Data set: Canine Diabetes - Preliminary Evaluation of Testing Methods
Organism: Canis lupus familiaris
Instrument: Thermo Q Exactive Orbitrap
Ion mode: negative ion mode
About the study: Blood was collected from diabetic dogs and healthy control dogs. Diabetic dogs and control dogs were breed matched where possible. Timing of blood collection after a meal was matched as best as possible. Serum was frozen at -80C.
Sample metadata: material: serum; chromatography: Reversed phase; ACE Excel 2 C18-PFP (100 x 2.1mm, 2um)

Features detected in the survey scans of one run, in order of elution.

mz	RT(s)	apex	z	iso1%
255.8221	175	4.5e4	-	-
257.8191	175	4.0e4	-	-
160.0437	175	3.6e4	-	-
147.0663	177	6.8e4	-	-
161.0455	180	4.5e5	1	9
292.1401	180	1.9e5	1	12
130.0872	180	4.3e4	-	-
382.1352	180	8.3e4	1	21
202.1086	180	4.8e4	-	-
235.0221	181	9.8e4	-	-
279.0120	181	4.7e4	-	-
115.0401	183	1.4e5	-	-
322.8978	185	1.7e5	1	11
147.0663	186	1.5e5	-	-
144.9229	186	6.9e4	-	-
117.0557	186	5.0e4	-	-
190.9284	187	2.4e5	-	-
195.8109	189	3.7e4	-	-
172.0615	189	9.6e4	-	-
418.9029	190	2.0e5	-	-
197.0316	192	6.4e4	-	-
89.0097	193	2.4e5	-	-
202.9414	193	2.3e5	-	-
88.8989	193	7.7e4	-	-
176.9616	193	6.2e4	-	-
89.0752	194	1.1e5	-	-
88.9013	194	5.9e4	-	-
188.9129	195	2.0e5	-	-
196.9206	195	8.6e4	-	-
237.0912	198	5.0e4	-	-
102.0195	201	3.7e4	-	-
120.0019	202	4.1e4	-	-
242.0669	202	3.8e5	1	9
132.9950	202	3.2e5	-	-
100.9879	202	2.2e5	-	-
210.9722	202	1.8e5	-	-
186.0865	202	1.6e5	-	-
354.0142	202	1.2e5	1	14
147.0663	202	1.1e5	-	-
198.0771	202	1.0e5	1	9
316.0415	202	9.9e4	1	16
292.0438	202	9.9e4	1	18
196.0615	202	8.0e4	-	-
266.9447	202	7.7e4	-	-
131.9986	202	7.6e4	-	-
445.0928	202	7.5e4	1	27
288.9497	202	7.4e4	-	-
389.1423	202	6.1e4	-	-
323.9811	202	5.7e4	-	-
119.0501	202	5.7e4	-	-
236.0564	202	5.5e4	-	-
212.9677	202	5.5e4	-	-
296.0580	202	5.4e4	-	-
209.9759	202	4.9e4	-	-
226.0719	202	4.1e4	-	-
451.1102	202	3.7e4	-	-
310.0244	203	2.6e5	1	12
88.9651	203	2.3e5	-	-
238.0252	203	1.6e5	1	10
224.0564	203	1.0e5	1	26
144.9780	203	6.0e4	-	-
378.0114	203	6.0e4	-	-
360.0316	203	4.0e4	-	-
151.0398	203	3.9e4	-	-
231.8946	203	3.9e4	-	-
334.0047	203	3.8e4	-	-
177.0403	203	3.8e4	-	-
97.0038	204	5.6e4	-	-
121.0295	205	1.6e5	-	-
89.0753	205	1.1e5	-	-
325.9968	205	7.8e4	-	-
88.9015	205	5.6e4	-	-
307.0590	205	4.7e4	-	-
290.9482	207	4.9e4	-	-
317.0876	207	3.9e4	-	-
144.0666	209	8.0e4	-	-
328.9075	209	4.6e4	-	-
263.0229	210	1.9e5	1	11
146.9386	210	1.6e5	-	-
178.9577	213	8.3e4	-	-
177.0225	213	6.4e4	-	-
179.0384	214	1.1e5	1	4
130.0509	214	4.5e4	-	-
88.9014	215	5.2e4	-	-
129.0194	216	1.2e5	-	-
89.0752	216	1.1e5	-	-
88.8991	218	7.3e4	-	-
147.0662	220	5.1e4	-	-
145.0506	222	2.8e5	1	7
89.0100	222	2.2e5	-	-
162.0594	225	1.9e5	1	9
230.0468	225	5.1e4	-	-
89.0750	226	1.5e5	-	-
88.8988	226	1.3e5	-	-
240.9106	226	8.1e4	-	-
114.0561	227	6.4e4	-	-
88.9014	228	8.0e4	-	-
142.0509	229	1.4e5	-	-
219.0774	230	7.2e4	-	-
202.1198	230	6.1e4	-	-
198.9363	230	1.5e5	-	-
216.9300	233	1.6e5	-	-
286.9333	233	3.6e4	-	-
143.0349	234	5.0e4	-	-
156.9626	236	3.7e4	-	-
89.0749	237	9.4e4	-	-
79.9567	237	4.1e4	-	-
88.9004	238	9.2e4	-	-
157.0618	239	6.0e4	-	-
204.9796	240	1.6e5	-	-
89.0770	240	4.5e4	-	-
246.9452	241	7.2e4	-	-
406.9236	241	4.3e4	-	-
256.9736	242	1.2e5	-	-
109.0290	242	4.5e4	-	-
157.9787	242	3.6e4	-	-
79.9566	242	6.8e4	-	-
153.0227	242	4.3e4	-	-
318.9439	243	4.1e4	-	-
300.9634	244	2.1e5	-	-
150.9627	244	9.2e4	-	-
185.0431	244	7.8e4	-	-
162.9883	244	4.4e4	-	-
128.9805	248	1.1e5	-	-
108.0214	248	3.7e4	-	-
260.0233	250	1.7e5	1	12
188.0927	253	1.2e5	-	-
222.9470	255	8.7e4	-	-
89.0096	258	2.3e5	-	-
88.9013	258	5.7e4	-	-
142.0509	259	5.6e4	-	-
89.0749	260	1.7e5	-	-
88.8990	260	1.3e5	-	-
128.0354	262	1.5e5	-	-
174.0407	262	4.0e4	-	-
218.9458	262	4.9e5	-	-
92.0067	262	1.5e5	-	-
530.8800	262	4.6e4	-	-
262.9356	263	4.7e5	-	-
202.9693	265	5.8e4	-	-
312.8952	266	4.0e4	-	-
89.0110	272	1.8e5	-	-
172.9702	272	5.7e4	-	-
143.0349	273	4.6e4	-	-
307.9289	277	9.0e4	-	-
146.9612	278	2.6e5	-	-
172.9405	279	2.4e5	-	-
131.0350	281	2.0e5	1	7
89.0768	284	7.6e4	-	-
88.9013	284	7.0e4	-	-
88.9651	287	2.2e5	-	-
232.9744	288	2.1e5	-	-
203.9831	288	4.7e4	-	-
382.0989	289	2.4e5	1	17
92.0066	289	1.4e5	-	-
278.9799	289	7.8e4	-	-
257.8191	289	4.5e4	-	-
164.8360	289	6.5e4	-	-
162.8391	290	2.1e5	-	-
304.9145	292	5.4e4	-	-
255.8220	292	5.3e4	-	-
89.0750	293	1.2e5	-	-
88.8989	293	1.1e5	-	-
117.0557	295	2.0e5	-	-
232.0282	297	8.6e4	-	-
176.9359	302	7.5e4	-	-
88.8993	303	9.7e4	-	-
89.0766	307	8.6e4	-	-
88.9015	307	6.5e4	-	-
203.0561	307	4.3e4	-	-
263.9392	308	3.7e4	-	-
334.9209	310	1.2e5	1	12
240.9278	311	1.2e5	-	-
352.9309	312	5.2e4	-	-
186.9648	313	1.9e5	-	-
230.9756	313	3.7e4	-	-
374.9125	316	5.3e4	-	-
88.9007	317	7.0e4	-	-
117.0557	318	5.4e4	-	-
246.9704	319	5.7e4	-	-
268.9527	320	6.0e4	-	-
88.9654	321	2.2e5	-	-
89.0767	322	5.7e4	-	-
235.0822	322	2.6e5	1	12
153.0227	324	1.5e5	-	-
88.8991	324	1.1e5	-	-
138.9649	325	5.1e4	-	-
180.9990	325	4.1e4	-	-
111.9734	325	4.1e4	-	-
89.0098	326	2.0e5	-	-
256.9551	329	6.4e4	-	-
134.9938	329	2.7e5	-	-
89.0755	333	1.6e5	-	-
88.9014	334	6.6e4	-	-
220.0648	337	2.1e5	1	9
224.9627	341	6.2e4	-	-
302.0660	341	2.7e5	1	11
356.0847	341	9.5e4	1	18
402.0903	341	4.2e4	-	-
266.0894	342	5.1e4	-	-
134.0472	344	1.3e5	1	6
117.0557	345	4.7e5	-	-
185.0431	345	5.7e4	-	-
220.0648	351	4.0e5	1	8
180.8996	352	4.6e4	-	-
245.1142	353	1.0e5	-	-
267.0735	353	5.6e4	-	-
264.0547	354	7.8e4	1	20
127.9993	354	6.7e4	-	-
88.9016	354	4.1e4	-	-
89.0748	355	9.3e4	-	-
88.8993	355	7.6e4	-	-
184.9702	355	3.8e4	-	-
174.0043	356	5.8e4	-	-
92.0066	357	1.4e5	-	-
92.0250	357	1.0e5	-	-
101.0072	357	5.9e4	-	-
189.9993	357	5.8e4	-	-
146.0096	357	1.0e5	-	-
161.0456	357	9.7e4	-	-
273.1455	357	7.7e4	-	-
185.0431	358	4.3e5	1	6
160.8420	358	2.5e5	-	-
229.0328	358	1.7e5	-	-
247.0132	358	1.4e5	-	-
115.0401	358	9.3e4	-	-
175.0142	358	8.9e4	-	-
71.0496	358	6.4e4	-	-
291.0035	358	5.5e4	-	-
306.0287	358	5.3e4	-	-
257.1005	358	4.3e4	-	-
253.0306	358	4.2e4	-	-
315.0009	358	3.9e4	-	-
316.0785	360	9.3e4	-	-
230.0127	362	9.3e4	-	-
248.9603	363	5.8e4	-	-
84.9903	364	1.7e5	-	-
313.0975	364	1.5e5	-	-
246.0729	365	5.8e4	-	-
211.9812	365	5.5e4	-	-
131.0350	366	1.3e5	-	-
313.0791	367	4.7e5	1	11
135.0307	367	4.3e5	-	-
379.0507	367	3.9e5	1	13
397.0313	367	2.6e5	-	-
557.1363	367	2.4e5	-	-
269.0894	367	2.4e5	-	-
325.0321	367	1.9e5	-	-
368.0848	367	1.2e5	-	-
365.0505	367	1.1e5	-	-
381.0673	367	1.1e5	-	-
403.0482	367	1.1e5	-	-
155.0099	367	8.1e4	-	-
441.0211	367	6.9e4	-	-
327.0297	367	6.8e4	-	-
372.1155	367	6.5e4	-	-
311.0629	367	6.3e4	-	-
403.0743	367	5.4e4	-	-
230.9556	367	5.2e4	-	-
365.0850	367	5.0e4	-	-
413.0035	367	4.6e4	-	-
154.9742	367	4.3e4	-	-
465.0196	367	3.8e4	-	-
387.0025	367	3.7e4	-	-
148.0252	368	1.5e5	-	-
115.9990	368	9.3e4	-	-
112.0040	370	1.8e5	-	-
92.0250	370	1.7e5	1	4
160.0254	370	7.7e4	-	-
159.0663	373	2.6e5	-	-
181.0367	373	1.9e5	-	-
277.0859	373	1.0e5	-	-
97.0655	373	5.2e4	-	-
142.0873	373	4.9e4	-	-
169.0982	373	8.0e4	-	-
89.0749	373	5.7e4	-	-
288.9496	373	4.8e4	-	-
372.0796	374	4.5e5	-	-
114.0196	374	2.7e5	-	-
97.0041	374	1.3e5	-	-
300.0471	374	1.3e5	-	-
115.0149	374	7.0e4	-	-
307.9861	374	5.4e4	-	-
219.3335	374	4.9e4	-	-
276.0483	374	4.7e4	-	-
413.1040	374	4.5e4	-	-
328.0900	375	3.9e5	-	-
170.0919	375	2.3e5	-	-
502.0889	375	2.3e5	-	-
138.0309	375	2.1e5	-	-
316.0670	375	1.8e5	1	16
132.9951	375	1.7e5	-	-
180.0667	375	1.7e5	-	-
350.0722	375	1.6e5	-	-
210.9726	375	1.2e5	-	-
171.0412	375	1.2e5	-	-
226.0723	375	1.2e5	-	-
310.0021	375	1.1e5	-	-
220.0643	375	1.1e5	-	-
468.0283	375	1.0e5	1	24
117.0193	375	1.0e5	-	-
362.0167	375	9.7e4	-	-
142.0146	375	9.5e4	-	-
303.9744	375	9.3e4	-	-
201.0152	375	8.1e4	-	-
338.0193	375	8.0e4	-	-
149.0090	375	6.9e4	-	-
288.0729	375	6.8e4	-	-
188.9864	375	6.6e4	-	-
123.0082	375	6.1e4	-	-
88.8990	375	5.2e4	-	-
147.0452	375	4.7e4	-	-
429.0756	375	4.6e4	-	-
131.9986	375	4.1e4	-	-
272.0523	375	4.1e4	-	-
238.0798	375	4.0e4	-	-
284.0008	375	3.7e4	-	-
79.9567	376	3.6e5	-	-
103.0035	376	3.5e5	-	-
276.9553	376	2.9e5	1	7
148.9545	376	1.7e5	-	-
204.9810	376	1.7e5	-	-
439.0012	376	1.5e5	1	29
124.0158	376	1.5e5	-	-
157.0254	376	1.5e5	-	-
280.9975	376	1.4e5	-	-
139.0393	376	1.4e5	-	-
234.9914	376	1.3e5	-	-
436.9346	376	1.2e5	1	12
187.0360	376	1.1e5	-	-
158.0094	376	8.8e4	-	-
392.9450	376	8.5e4	-	-
266.9445	376	7.1e4	-	-
398.9613	376	4.8e4	-	-
80.9644	376	4.7e4	-	-
218.6551	376	4.6e4	-	-
354.9716	376	1.1e5	-	-
442.9518	376	7.9e4	-	-
232.9749	376	7.2e4	-	-
240.9787	376	7.2e4	-	-
208.9763	376	4.2e4	-	-
341.9899	376	4.1e4	-	-
348.9549	377	1.6e5	1	12
144.0303	377	9.9e4	-	-
338.9899	377	8.1e4	-	-
84.0087	378	4.3e5	-	-
203.0021	378	3.9e5	1	8
132.0303	378	1.4e5	-	-
102.0195	378	1.2e5	-	-
139.0150	378	1.1e5	-	-
159.0299	378	8.6e4	-	-
246.0981	378	6.0e4	-	-
185.0203	378	4.0e4	-	-
209.0066	379	1.5e5	-	-
337.0695	379	1.1e5	-	-
97.0291	379	4.8e4	-	-
347.0979	380	2.3e5	-	-
137.0357	380	1.3e5	1	10
315.0834	380	1.3e5	-	-
171.0663	381	6.8e4	-	-
231.0257	381	5.7e4	-	-
254.0782	382	3.5e5	-	-
368.0708	382	3.1e5	-	-
390.0790	382	2.6e5	1	14
346.0890	382	2.1e5	-	-
292.0520	382	1.5e5	-	-
169.0255	382	1.3e5	-	-
326.1245	382	7.3e4	-	-
159.0775	383	2.9e5	-	-
116.0717	383	2.8e5	-	-
126.0198	383	8.1e4	-	-
164.0354	383	5.7e4	-	-
227.0651	383	3.7e4	-	-
278.0645	384	1.7e5	-	-
191.0565	384	4.5e4	-	-
377.0659	384	2.9e5	-	-
220.9760	384	1.8e5	-	-
196.9207	384	3.9e4	-	-
220.0649	385	3.5e5	1	8
229.0329	385	2.8e5	-	-
273.0228	385	7.7e4	-	-
157.0118	385	3.7e4	-	-
293.0541	386	4.0e4	-	-
294.0658	388	5.9e4	1	31
202.0180	389	1.4e5	1	8
156.0667	389	1.1e5	-	-
275.0652	389	4.0e5	-	-
246.0731	389	1.2e5	-	-
337.0354	389	9.7e4	-	-
209.0931	389	8.9e4	-	-
236.0564	389	8.8e4	-	-
215.0321	389	8.4e4	-	-
343.0524	389	6.6e4	-	-
258.0374	389	4.5e4	-	-
173.0455	390	3.0e5	-	-
130.0873	390	1.0e5	-	-
249.0073	390	8.9e4	-	-
144.0455	390	7.7e4	-	-
178.9772	390	7.5e4	-	-
100.0401	390	3.8e4	-	-
